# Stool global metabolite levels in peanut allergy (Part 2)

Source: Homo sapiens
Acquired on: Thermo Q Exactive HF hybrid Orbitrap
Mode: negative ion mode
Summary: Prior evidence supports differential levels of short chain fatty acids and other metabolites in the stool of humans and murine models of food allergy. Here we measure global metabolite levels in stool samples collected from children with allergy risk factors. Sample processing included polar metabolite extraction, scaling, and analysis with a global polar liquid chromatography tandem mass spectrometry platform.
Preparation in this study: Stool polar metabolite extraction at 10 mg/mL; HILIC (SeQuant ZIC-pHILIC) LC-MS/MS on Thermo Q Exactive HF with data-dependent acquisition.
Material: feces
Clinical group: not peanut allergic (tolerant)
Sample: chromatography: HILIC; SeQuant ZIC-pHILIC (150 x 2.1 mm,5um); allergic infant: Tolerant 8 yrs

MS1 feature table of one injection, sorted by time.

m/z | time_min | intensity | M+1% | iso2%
184.061 | 7.59 | 1.8e5 | - | -
678.291 | 7.59 | 1.5e5 | - | -
247.068 | 7.59 | 1.3e5 | - | -
198.088 | 7.59 | 1.3e5 | - | -
292.193 | 7.59 | 9.4e4 | - | -
239.067 | 7.59 | 9.4e4 | - | -
95.979 | 7.59 | 7.1e4 | - | -
260.114 | 7.59 | 6.9e4 | - | -
308.135 | 7.59 | 6.6e4 | - | -
750.303 | 7.59 | 6.6e4 | - | -
230.114 | 7.59 | 6.5e4 | - | -
151.026 | 7.59 | 6.0e4 | - | -
232.082 | 7.59 | 5.1e4 | - | -
517.214 | 7.59 | 4.7e4 | - | -
157.050 | 7.62 | 1.8e5 | - | -
142.050 | 7.62 | 1.8e5 | - | -
261.182 | 7.62 | 1.1e5 | - | -
130.032 | 7.62 | 8.8e4 | - | -
253.093 | 7.62 | 8.2e4 | - | -
298.078 | 7.62 | 8.1e4 | - | -
135.044 | 7.62 | 7.8e4 | - | -
238.101 | 7.62 | 7.5e4 | - | -
331.119 | 7.62 | 7.1e4 | - | -
75.008 | 7.62 | 6.5e4 | - | -
477.184 | 7.62 | 6.3e4 | - | -
96.969 | 7.62 | 6.2e4 | - | -
170.045 | 7.62 | 5.5e4 | - | -
83.013 | 7.62 | 5.5e4 | - | -
300.093 | 7.64 | 2.6e5 | 9 | -
131.084 | 7.64 | 2.2e5 | - | -
173.045 | 7.64 | 1.6e5 | - | -
228.098 | 7.64 | 1.2e5 | - | -
897.381 | 7.64 | 1.2e5 | - | -
173.081 | 7.64 | 1.1e5 | - | -
279.084 | 7.64 | 1.0e5 | - | -
117.055 | 7.64 | 9.1e4 | - | -
140.082 | 7.64 | 8.8e4 | - | -
314.086 | 7.64 | 8.8e4 | - | -
116.071 | 7.64 | 8.7e4 | - | -
131.063 | 7.64 | 8.5e4 | - | -
